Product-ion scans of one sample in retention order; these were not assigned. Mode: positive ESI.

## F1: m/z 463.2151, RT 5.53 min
```
[74.097,0.110]
[153.092,0.048]
[187.058,0.680]
[213.072,0.095]
[217.942,0.142]
[217.967,0.108]
[229.141,1.000]
[231.084,0.626]
[255.156,0.196]
[257.097,0.086]
[275.109,0.053]
[303.342,0.061]
[445.184,0.048]
```

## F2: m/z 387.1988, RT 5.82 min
```
[199.111,0.043]
[221.892,0.080]
[227.107,0.050]
[252.190,0.033]
[329.194,0.074]
[351.120,0.035]
[356.957,0.039]
[369.189,0.215]
[387.198,1.000]
```

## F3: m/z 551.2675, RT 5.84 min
```
[229.140,0.183]
[231.083,0.207]
[273.167,0.340]
[275.110,1.000]
[299.181,0.058]
[301.125,0.178]
```

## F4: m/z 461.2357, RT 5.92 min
```
[74.097,0.094]
[113.903,0.061]
[119.085,0.066]
[135.080,0.064]
[186.841,0.068]
[191.071,0.059]
[198.948,0.069]
[208.122,0.061]
[220.069,0.063]
[235.057,0.067]
[330.667,0.063]
[331.209,0.096]
[389.215,1.000]
[403.231,0.099]
[461.234,0.760]
```

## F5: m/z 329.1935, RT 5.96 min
```
[55.055,0.081]
[98.984,0.050]
[101.060,0.114]
[111.044,0.102]
[119.086,0.033]
[129.055,0.087]
[145.102,0.036]
[147.065,0.034]
[173.078,0.035]
[187.113,0.030]
[195.117,0.031]
[213.126,0.029]
[221.180,0.034]
[223.108,0.034]
[255.139,0.037]
[269.118,0.039]
[283.135,0.066]
[283.169,0.065]
[311.128,0.036]
[329.194,1.000]
```

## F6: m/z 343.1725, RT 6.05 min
```
[95.049,0.070]
[97.066,0.063]
[105.070,0.072]
[106.143,0.058]
[119.086,0.062]
[121.102,0.075]
[147.080,0.060]
[182.858,0.063]
[197.131,0.073]
[213.126,0.059]
[217.823,0.128]
[217.849,0.231]
[297.149,0.102]
[303.338,0.095]
[325.143,0.132]
[343.174,1.000]
```

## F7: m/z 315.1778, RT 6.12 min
```
[95.086,0.090]
[118.965,0.055]
[119.085,0.086]
[147.080,0.181]
[173.134,0.069]
[185.095,0.063]
[195.116,0.078]
[199.111,0.073]
[223.795,0.084]
[227.141,0.085]
[241.122,0.061]
[255.140,0.066]
[269.119,0.099]
[269.153,0.084]
[269.186,0.066]
[297.149,0.104]
[315.178,1.000]
```

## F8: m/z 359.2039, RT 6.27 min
```
[70.918,0.041]
[93.070,0.042]
[109.065,0.050]
[116.907,0.041]
[119.086,0.045]
[133.065,0.049]
[237.164,0.049]
[301.197,0.111]
[303.327,0.064]
[359.204,1.000]
```

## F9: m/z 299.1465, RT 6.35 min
```
[81.071,0.100]
[95.086,0.070]
[178.844,0.060]
[183.118,0.082]
[217.136,0.507]
[253.158,0.086]
[281.155,0.067]
[299.145,1.000]
```

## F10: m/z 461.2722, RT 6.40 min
```
[74.097,0.061]
[193.817,0.049]
[218.125,0.281]
[266.289,0.055]
[303.316,0.071]
[331.211,0.129]
[389.209,0.421]
[389.260,1.000]
[461.268,0.535]
```

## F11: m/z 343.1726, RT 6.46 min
```
[77.099,0.049]
[85.066,0.053]
[117.020,0.056]
[145.101,0.087]
[166.889,0.058]
[186.990,0.054]
[248.996,0.057]
[269.156,0.080]
[279.139,0.070]
[325.140,0.087]
[343.173,1.000]
```

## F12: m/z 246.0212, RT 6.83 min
```
[194.973,0.067]
[212.982,0.046]
[218.795,0.034]
[218.910,0.139]
[223.005,1.000]
[241.015,0.716]
[246.020,0.104]
```

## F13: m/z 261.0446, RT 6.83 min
```
[204.994,0.047]
[223.005,0.980]
[238.029,0.046]
[241.016,0.732]
[246.021,1.000]
[252.008,0.085]
[256.039,0.202]
[261.045,0.153]
```

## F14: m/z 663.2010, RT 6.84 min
```
[58.034,0.034]
[80.095,0.038]
[82.935,0.032]
[181.181,0.036]
[231.272,0.035]
[260.263,0.038]
[353.141,0.031]
[441.440,0.036]
[473.151,0.128]
[486.157,0.042]
[493.128,0.032]
[499.127,0.044]
[517.142,0.545]
[529.145,0.046]
[545.170,0.081]
[590.169,0.057]
[663.201,1.000]
```

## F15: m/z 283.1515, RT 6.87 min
```
[58.962,0.100]
[99.091,0.113]
[217.826,0.640]
[266.999,0.162]
[268.977,1.000]
[283.152,0.653]
```

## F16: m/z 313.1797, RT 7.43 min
```
[107.086,0.042]
[145.065,0.060]
[157.101,0.089]
[159.080,1.000]
[169.100,0.036]
[171.116,0.033]
[185.096,0.237]
[197.097,0.034]
[211.111,0.093]
[252.151,0.095]
[267.174,0.142]
[303.336,0.032]
[313.178,0.757]
```

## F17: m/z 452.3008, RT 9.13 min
```
[57.071,0.066]
[74.097,1.000]
[89.060,0.052]
[145.064,0.126]
[173.060,0.959]
[207.159,0.192]
[217.086,0.073]
[249.919,0.056]
[303.323,0.047]
```

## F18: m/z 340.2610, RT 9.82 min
```
[57.070,0.112]
[65.989,0.035]
[74.097,1.000]
[98.985,0.446]
[155.046,0.039]
[217.112,0.216]
[217.137,0.061]
[303.325,0.076]
```

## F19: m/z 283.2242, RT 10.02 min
```
[70.080,0.046]
[199.996,0.063]
[268.978,0.133]
[283.226,1.000]
```

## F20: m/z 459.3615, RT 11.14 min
```
[57.071,0.089]
[74.097,1.000]
[76.043,0.053]
[217.928,0.257]
[262.259,0.060]
[303.319,0.113]
[366.212,0.061]
[408.395,0.059]
```

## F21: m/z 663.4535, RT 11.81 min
```
[57.071,0.285]
[224.143,0.059]
[248.804,0.047]
[327.078,0.398]
[383.142,0.493]
[439.202,0.686]
[481.230,0.055]
[495.265,1.000]
[551.330,0.313]
[607.389,0.097]
```

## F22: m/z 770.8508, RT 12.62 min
```
[66.935,0.042]
[90.977,0.502]
[158.964,0.539]
[226.927,0.066]
[226.951,1.000]
[303.329,0.092]
[331.074,0.053]
[362.925,0.114]
[516.902,0.053]
```

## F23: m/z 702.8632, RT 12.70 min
```
[90.977,0.473]
[158.964,0.387]
[226.952,1.000]
[226.974,0.032]
[303.330,0.078]
[362.924,0.032]
```

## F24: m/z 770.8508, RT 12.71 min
```
[63.000,0.046]
[72.006,0.049]
[75.982,0.048]
[90.977,0.539]
[158.964,0.457]
[226.952,1.000]
[362.928,0.088]
```

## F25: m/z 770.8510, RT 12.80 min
```
[70.090,0.036]
[90.977,0.643]
[107.051,0.042]
[158.964,0.575]
[226.951,1.000]
[303.315,0.088]
[303.349,0.058]
[336.024,0.045]
[362.925,0.080]
[501.507,0.042]
[583.212,0.043]
```

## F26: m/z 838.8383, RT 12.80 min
```
[90.977,0.499]
[158.964,0.504]
[187.045,0.052]
[226.951,1.000]
[271.189,0.058]
[294.941,0.073]
[362.926,0.198]
[380.331,0.058]
[661.412,0.074]
```

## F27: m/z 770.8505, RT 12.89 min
```
[75.882,0.042]
[90.977,0.552]
[95.947,0.037]
[158.964,0.508]
[226.952,1.000]
[303.308,0.051]
[303.343,0.065]
[362.927,0.094]
[393.927,0.035]
```

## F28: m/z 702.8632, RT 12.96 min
```
[90.977,0.697]
[158.964,0.573]
[223.935,0.061]
[226.951,1.000]
[362.926,0.041]
```

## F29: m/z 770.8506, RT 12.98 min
```
[86.998,0.036]
[90.977,0.654]
[158.964,0.557]
[226.952,1.000]
[228.168,0.036]
[303.332,0.086]
[362.926,0.088]
[404.355,0.047]
[422.775,0.040]
[562.755,0.039]
[766.511,0.038]
```

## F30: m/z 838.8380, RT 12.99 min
```
[90.977,0.594]
[137.098,0.042]
[158.964,0.524]
[226.951,1.000]
[294.939,0.058]
[362.925,0.127]
[454.703,0.048]
```

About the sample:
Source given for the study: environmental samples
MS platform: Q Exactive HF
Preparation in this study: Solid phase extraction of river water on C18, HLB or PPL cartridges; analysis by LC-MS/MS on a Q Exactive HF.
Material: river water dissolved organic matter
Extract: HLB solid phase extraction
Title: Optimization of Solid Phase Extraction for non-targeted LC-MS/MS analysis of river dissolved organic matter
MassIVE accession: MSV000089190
